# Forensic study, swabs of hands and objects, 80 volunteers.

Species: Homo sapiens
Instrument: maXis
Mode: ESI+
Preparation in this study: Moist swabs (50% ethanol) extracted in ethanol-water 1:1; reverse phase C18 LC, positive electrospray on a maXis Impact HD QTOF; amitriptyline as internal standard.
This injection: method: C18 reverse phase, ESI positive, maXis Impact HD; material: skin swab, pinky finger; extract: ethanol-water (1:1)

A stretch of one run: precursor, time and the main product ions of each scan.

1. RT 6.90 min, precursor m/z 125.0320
(119.0344;100)
(115.9682;61)

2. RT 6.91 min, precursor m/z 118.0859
(118.0875;100)
(117.9676;16)
(118.0475;12)
(117.0690;10)

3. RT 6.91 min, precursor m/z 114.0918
(114.0924;100)
(113.9689;22)

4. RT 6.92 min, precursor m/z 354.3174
(354.3154;100)
(331.2989;87)
(147.0761;35)
(131.0873;34)
(332.3072;34)
(314.2949;28)
(279.0891;25)
(201.0738;24)
(288.9272;24)
(89.0415;23)
(263.9668;23)
(334.1355;23)
(97.1039;22)
(113.0819;22)
(268.9673;22)
(121.0686;21)
(313.2868;21)
(287.0657;21)
(313.2984;21)
(335.0882;21)
(216.9260;20)
(325.2563;20)
(334.8735;20)
(97.9559;20)
(82.0706;18)
(231.2103;18)
(351.3391;18)
(310.1174;17)

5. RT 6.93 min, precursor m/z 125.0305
(84.9583;100)
(93.9815;54)
(125.0316;46)
(113.0454;28)

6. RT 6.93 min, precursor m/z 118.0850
(118.0884;100)
(115.2841;20)
(101.0212;10)
(116.3644;10)

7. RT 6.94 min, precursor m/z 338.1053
(338.1075;100)
(158.9950;68)
(195.1700;56)
(314.2091;54)
(170.0052;49)
(319.2967;49)
(199.0662;48)
(225.0732;47)
(315.9734;47)
(285.0250;46)
(207.0827;45)
(168.0359;44)
(263.2213;43)
(166.0423;42)
(331.2131;42)
(293.2148;40)
(277.2159;38)
(321.9021;37)
(254.0210;36)
(234.8243;30)
(300.0071;22)
(305.3330;7)

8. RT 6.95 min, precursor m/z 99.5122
(97.0275;100)
(89.0003;61)
(87.0105;58)
(96.0061;56)
(97.0113;53)
(88.0390;28)

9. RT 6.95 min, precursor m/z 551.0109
(526.9930;100)
(527.9861;87)
(531.5046;67)
(542.0004;63)
(528.1277;62)
(389.0665;58)
(395.4880;57)
(540.5159;57)
(483.0561;50)
(270.0540;50)
(494.1024;50)
(297.9654;49)
(325.2169;49)
(439.8861;49)
(487.2552;49)
(544.9525;49)
(233.1580;48)
(217.1251;46)
(321.1785;46)
(490.9877;46)
(368.8906;45)
(519.8596;45)
(437.0389;43)
(321.9235;43)
(267.1902;42)
(286.8334;42)
(449.8776;40)
(322.9409;38)

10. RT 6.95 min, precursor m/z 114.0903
(114.0913;100)
(93.9854;23)
(96.0977;15)

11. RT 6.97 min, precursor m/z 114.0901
(114.0913;100)
(111.0317;34)
(96.0801;28)
(111.0003;28)

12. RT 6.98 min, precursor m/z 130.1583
(130.1562;100)
(119.0364;75)
(99.5163;45)

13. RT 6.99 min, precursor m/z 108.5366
(86.0104;100)
(96.0092;82)
(98.0190;82)
(88.0223;68)

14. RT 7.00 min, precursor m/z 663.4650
(663.4672;100)
(169.0917;36)
(525.1858;29)
(307.2712;27)
(211.0898;26)
(428.7303;24)
(460.3101;22)
(427.1758;22)
(639.3364;22)
(398.8440;21)
(222.0269;21)
(579.4562;21)
(117.0883;19)
(482.2705;19)
(314.8440;19)
(638.7988;18)
(337.1038;18)
(661.5160;18)
(343.9342;17)
(405.1813;17)
(313.0231;16)
(466.1460;16)
(617.9748;16)
(342.8475;16)
(608.4103;16)
(318.8460;16)
(412.0970;16)
(649.8290;16)

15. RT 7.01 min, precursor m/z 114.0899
(114.0902;100)
(79.0573;29)

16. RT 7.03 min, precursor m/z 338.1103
(123.1204;100)
(231.0264;100)
(297.1019;100)
(332.1732;97)
(330.1872;90)
(317.1873;89)
(309.8766;85)
(262.9735;79)
(252.1336;77)
(270.8850;74)
(307.2088;67)
(221.0330;57)
(276.8657;54)
(336.3528;54)
(279.2258;52)
(278.9203;41)
(163.1607;34)
(298.1342;30)
(263.7639;10)

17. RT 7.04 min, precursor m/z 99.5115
(88.0204;100)
(98.0111;79)
(97.9186;35)
(97.9973;29)

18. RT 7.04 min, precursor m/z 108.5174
(98.5120;100)
(99.5124;50)
(97.0295;50)
(87.7055;20)

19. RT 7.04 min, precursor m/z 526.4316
(526.4357;100)
(327.1968;80)
(133.0889;66)
(208.9752;51)
(283.1790;48)
(90.0612;44)
(141.9332;43)
(143.1079;41)
(428.0512;39)
(374.9134;39)
(496.8374;39)
(177.1073;38)
(374.7864;38)
(328.1992;37)
(309.1871;36)
(140.0637;35)
(326.8503;35)
(510.4213;35)
(351.0563;34)
(200.1336;33)
(509.4124;33)
(498.9044;31)
(311.2880;30)
(369.2461;30)
(254.8742;30)
(272.2408;30)
(308.0312;28)
(321.1217;28)

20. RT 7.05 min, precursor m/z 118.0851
(118.0863;100)
(106.0350;17)

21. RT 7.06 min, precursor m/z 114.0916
(114.0922;100)
(111.0172;16)
(111.5078;13)
(79.7623;12)

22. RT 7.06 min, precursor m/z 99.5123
(98.0095;100)
(88.0073;65)

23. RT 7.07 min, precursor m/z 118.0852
(118.0852;100)
(115.0474;21)
(113.9625;12)

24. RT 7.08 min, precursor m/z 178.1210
(119.0648;100)
(175.9611;77)
(119.0431;64)

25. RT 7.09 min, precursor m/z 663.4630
(663.4634;100)
(260.1086;19)
(192.9657;18)
(559.2593;17)
(82.9446;17)
(393.0526;15)
(417.1036;15)
(518.5687;15)
(592.3026;15)
(477.9448;15)
(650.0920;15)
(465.2104;14)
(312.0318;14)
(648.2382;14)
(603.2478;13)
(625.2151;13)
(308.2941;13)
(657.8801;13)
(328.1488;12)
(357.1985;12)
(483.2091;12)
(303.1798;11)
(386.2563;11)
(559.7766;11)
(619.0520;11)
(630.5500;11)
(592.8591;11)
(525.3220;11)

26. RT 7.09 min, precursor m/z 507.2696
(507.2709;100)
(444.9161;23)
(354.8767;20)
(393.8649;18)
(192.0390;18)
(337.1109;17)
(178.0476;16)
(245.0063;16)
(442.9224;15)
(219.0333;15)
(305.0101;15)
(224.9569;13)
(255.0137;13)
(300.9410;13)
(459.0269;12)
(450.1939;12)
(415.2220;11)
(217.1105;10)
(351.9505;10)
(461.0436;10)
(409.1882;8)
(360.1841;8)
(154.9752;8)
(325.8625;6)
(325.2671;6)
(325.3818;6)

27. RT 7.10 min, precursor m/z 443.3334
(443.3384;100)
(303.0517;38)
(359.1435;38)
(254.0052;35)
(149.1268;34)
(315.2213;33)
(359.0908;31)
(441.3257;29)
(177.9150;26)
(313.8640;26)
(331.0721;25)
(331.8900;25)
(387.1124;24)
(425.8904;23)
(267.1349;23)
(404.0493;23)
(286.9749;19)
(406.1298;16)
(386.7839;15)
(341.2332;14)
(437.8414;13)
(265.0499;10)

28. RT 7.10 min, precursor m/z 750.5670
(750.5574;100)
(681.5227;31)
(275.0984;30)
(89.0603;27)
(460.8515;25)
(264.1057;24)
(499.0151;24)
(523.8969;24)
(312.2952;22)
(420.8675;22)
(425.0006;22)
(223.1121;21)
(464.9660;21)
(234.9736;21)
(319.2043;21)
(481.1357;21)
(688.0773;21)
(710.3112;20)
(210.0858;20)
(413.2758;19)
(446.0447;19)
(355.9897;19)
(614.6579;19)
(328.1920;18)
(359.2189;18)
(524.7253;18)
(379.3179;17)
(377.3227;17)

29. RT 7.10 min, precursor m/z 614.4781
(133.0873;100)
(107.0465;45)
(425.9109;45)
(117.0925;42)
(177.1178;36)
(385.9126;36)
(141.1668;35)
(556.4000;34)
(227.1177;32)
(207.0970;32)
(597.4459;32)
(284.2771;31)
(354.3264;31)
(391.7492;30)
(572.0956;30)
(157.0883;29)
(277.0438;29)
(286.9378;29)
(378.2733;29)
(513.2903;29)
(89.0566;28)
(333.3003;27)
(239.1363;27)
(611.4242;27)
(401.3287;25)
(492.2263;25)
(530.0757;25)
(337.0598;25)

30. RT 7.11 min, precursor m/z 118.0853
(118.0854;100)
(117.9719;14)
(118.1403;4)
(118.0043;4)

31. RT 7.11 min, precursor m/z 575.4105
(575.4118;100)
(381.0933;17)
(177.0941;14)
(315.9878;13)
(562.5080;13)
(335.3869;13)
(195.1230;12)
(258.1279;11)
(573.3137;11)
(512.9529;10)
(378.8575;10)
(285.1829;10)
(513.4032;9)
(573.4059;9)
(287.9996;9)
(555.8190;9)
(366.8320;9)
(528.9827;9)
(561.9949;9)
(305.1804;9)
(346.8452;9)
(487.1545;9)
(538.2632;9)
(256.9253;8)
(531.1475;8)
(540.5255;8)
(390.8843;8)
(468.5265;8)

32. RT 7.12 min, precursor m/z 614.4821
(614.4828;100)
(598.9008;58)
(313.1918;56)
(415.1533;55)
(597.4420;54)
(168.0361;51)
(133.0878;47)
(384.0873;47)
(404.8091;44)
(315.2956;42)
(488.0193;42)
(113.1343;39)
(178.1140;39)
(339.3119;39)
(327.1702;38)
(395.8600;38)
(434.6902;37)
(177.1152;36)
(271.0744;35)
(338.1119;32)
(387.1400;32)
(458.7928;32)
(337.0892;31)
(371.1699;31)
(541.2421;31)
(597.4539;31)
(598.4585;30)
(393.1829;27)

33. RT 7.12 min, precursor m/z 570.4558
(553.4273;100)
(89.0622;59)
(127.1652;59)
(424.9803;58)
(239.9639;53)
(368.3500;53)
(311.3055;52)
(115.0729;51)
(133.0807;50)
(126.8314;49)
(183.2093;47)
(444.2038;46)
(397.1266;44)
(554.4284;44)
(568.4658;43)
(367.4376;42)
(134.0867;41)
(490.1427;40)
(177.1139;39)
(123.1170;37)
(284.1164;37)
(358.2289;36)
(369.3530;36)
(568.2984;36)
(175.0472;34)
(464.9491;34)
(469.5382;34)
(315.2892;34)

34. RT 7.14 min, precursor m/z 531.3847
(531.3862;100)
(204.0565;9)
(397.3614;9)
(167.0972;8)
(303.1738;7)
(332.0794;7)
(274.1110;7)
(125.0359;6)
(89.0587;6)
(329.2310;6)
(387.1996;6)
(301.2075;6)
(99.0848;5)
(293.8560;5)
(205.0345;4)
(253.9775;4)
(285.1802;4)
(495.3907;4)
(529.4550;4)
(403.0122;4)
(467.0616;4)
(429.1470;3)
(523.9713;3)
(507.1403;3)
(443.8069;2)
(461.7922;2)
(527.6087;1)

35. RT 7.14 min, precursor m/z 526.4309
(526.4326;100)
(509.4090;73)
(133.0880;58)
(327.1926;45)
(510.3776;45)
(283.1796;44)
(259.1708;39)
(125.1359;37)
(523.8484;34)
(337.1082;34)
(97.1003;31)
(454.1773;31)
(503.1327;30)
(221.1426;29)
(422.1339;28)
(494.4399;27)
(487.0110;26)
(466.3873;26)
(480.1827;23)
(181.9392;22)
(195.1262;22)
(285.2004;21)
(489.2509;21)
(510.4181;21)
(299.2442;20)
(273.1935;20)
(524.5948;20)
(283.2666;19)

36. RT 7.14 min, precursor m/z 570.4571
(368.3499;100)
(568.4574;76)
(133.0851;63)
(312.2996;63)
(570.4519;52)
(265.0960;43)
(308.3600;41)
(223.0623;39)
(284.1774;39)
(339.2981;39)
(528.9860;37)
(531.5338;36)
(311.3203;36)
(369.3531;36)
(383.9052;36)
(123.0345;35)
(321.8603;35)
(123.1183;34)
(177.1104;34)
(237.8812;33)
(368.9872;33)
(115.9684;32)
(311.2978;32)
(363.1869;31)
(461.3566;31)
(369.3586;30)
(394.3673;30)
(553.4423;30)

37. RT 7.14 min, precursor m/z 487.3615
(487.3601;100)
(216.0770;10)
(403.1200;10)
(140.0687;10)
(89.0643;9)
(224.1354;9)
(469.0313;9)
(383.0877;9)
(216.1340;8)
(405.2621;8)
(177.0919;8)
(485.3191;8)
(485.3510;8)
(195.0762;8)
(213.8255;8)
(369.1705;8)
(301.1454;7)
(401.1786;7)
(274.1768;7)
(407.0289;7)
(231.1264;7)
(256.0981;7)
(252.7908;7)
(404.2543;7)
(239.2352;6)
(464.1019;6)
(378.0966;5)
(435.0312;5)

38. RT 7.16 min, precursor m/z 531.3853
(531.3896;100)
(265.1701;25)
(281.0757;21)
(201.0601;19)
(285.0692;19)
(360.0150;18)
(192.1854;17)
(284.0799;17)
(460.1442;17)
(433.1462;17)
(529.2303;17)
(486.4973;16)
(204.0676;16)
(512.7600;16)
(327.0915;15)
(402.8442;15)
(320.2642;14)
(508.1026;14)
(387.2656;14)
(495.3061;14)
(428.8336;13)
(473.4539;13)
(521.0352;12)
(231.0294;12)
(238.8262;12)
(295.9756;12)
(282.8616;12)
(291.2274;11)

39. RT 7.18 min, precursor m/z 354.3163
(331.3046;100)
(99.0625;44)
(354.3207;43)
(332.3233;32)
(313.2944;31)
(332.2928;30)
(113.0784;26)
(246.2309;26)
(158.0066;25)
(127.1024;24)
(342.4096;23)
(237.8960;23)
(295.8522;22)
(314.2834;22)
(129.0687;22)
(135.0813;22)
(114.9792;22)
(288.6917;20)
(147.0779;20)
(195.2147;20)
(307.1736;20)
(168.0825;20)
(338.1302;20)
(158.9877;19)
(232.9640;18)
(254.8679;17)
(331.2062;17)
(201.1078;17)

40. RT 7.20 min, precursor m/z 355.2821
(355.2786;100)
(331.2993;32)
(117.0746;19)
(349.3266;18)
(313.2882;17)
(332.3102;14)
(174.9763;13)
(99.0609;12)
(111.0591;11)
(117.0905;11)
(121.0687;11)
(141.0890;11)
(101.0423;10)
(139.1477;10)
(95.0174;10)
(141.8669;9)
(161.0371;9)
(314.0157;9)
(131.0827;9)
(323.0233;9)
(337.3193;9)
(288.6884;9)
(125.0290;8)
(331.2062;8)
(149.0808;8)
(97.0433;8)
(112.9948;8)
(331.8867;8)

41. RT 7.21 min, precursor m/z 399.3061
(399.3112;100)
(311.2951;25)
(184.9733;25)
(397.2800;22)
(141.0772;20)
(201.1163;20)
(203.0577;20)
(381.3186;19)
(343.1236;18)
(229.1958;17)
(199.0664;16)
(289.1378;16)
(360.1165;16)
(223.0084;15)
(225.0316;15)
(269.0654;15)
(299.1920;14)
(304.1881;14)
(395.0932;13)
(397.2558;13)
(265.1440;13)
(380.8335;12)
(374.1864;12)
(287.0526;11)
(301.9836;11)
(382.9741;11)
(257.9652;10)
(279.0960;8)

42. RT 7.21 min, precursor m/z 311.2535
(311.2521;100)
(195.1036;20)
(149.0978;17)
(82.8831;17)
(82.9483;16)
(142.9391;16)
(167.0712;15)
(239.0902;13)
(151.1388;13)
(262.9152;11)
(275.2635;11)
(207.2174;10)
(247.0363;10)
(244.1733;9)
(213.2441;8)
(205.1593;4)
(309.1837;3)

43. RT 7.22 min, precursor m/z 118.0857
(118.0858;100)
(90.6186;26)

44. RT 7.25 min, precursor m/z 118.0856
(118.0866;100)
(97.9894;14)
(100.9573;13)

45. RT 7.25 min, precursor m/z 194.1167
(194.1148;100)
(189.9594;28)
(153.0805;27)
(123.0431;27)
(177.0095;27)
(149.0978;25)
(136.0765;23)
(169.9432;23)
(184.0174;22)
(171.9445;19)
(172.9783;16)

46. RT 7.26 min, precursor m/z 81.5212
(79.0166;100)

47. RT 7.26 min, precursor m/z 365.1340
(365.1325;100)
(197.0939;25)
(135.1228;23)
(200.0352;23)
(344.1738;22)
(298.2368;22)
(201.0345;19)
(326.0637;18)
(347.3045;18)
(305.1214;17)
(341.4134;17)
(334.8374;16)
(347.3527;15)
(363.1861;14)
(363.2240;13)
(313.0195;13)
(264.0510;13)
(134.0896;12)
(289.1039;7)
(306.9541;7)
(335.1685;5)
(341.9903;5)

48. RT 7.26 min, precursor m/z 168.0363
(143.9939;100)
(125.9830;68)
(151.0191;55)
(126.1026;53)
(107.0836;51)

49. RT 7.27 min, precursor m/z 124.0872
(124.0855;100)
(113.1237;30)
(79.0149;26)

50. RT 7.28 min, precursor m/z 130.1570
(130.1564;100)
(99.5085;62)
(95.5180;51)
(90.5013;50)
(109.6433;46)
(112.0354;43)
(108.5160;35)

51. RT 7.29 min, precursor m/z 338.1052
(338.1096;100)
(336.1959;40)
(226.0915;36)
(317.9699;35)
(321.2965;31)
(280.1065;28)
(309.7433;28)
(320.2853;28)
(303.3013;27)
(125.0268;27)
(169.1848;27)
(151.1486;26)
(175.9743;25)
(237.7581;25)
(291.8993;25)
(299.2574;25)
(277.2096;23)
(311.1969;22)
(319.2722;22)
(219.1012;22)
(152.1523;20)
(240.0410;11)
(320.6590;9)
(154.9976;4)
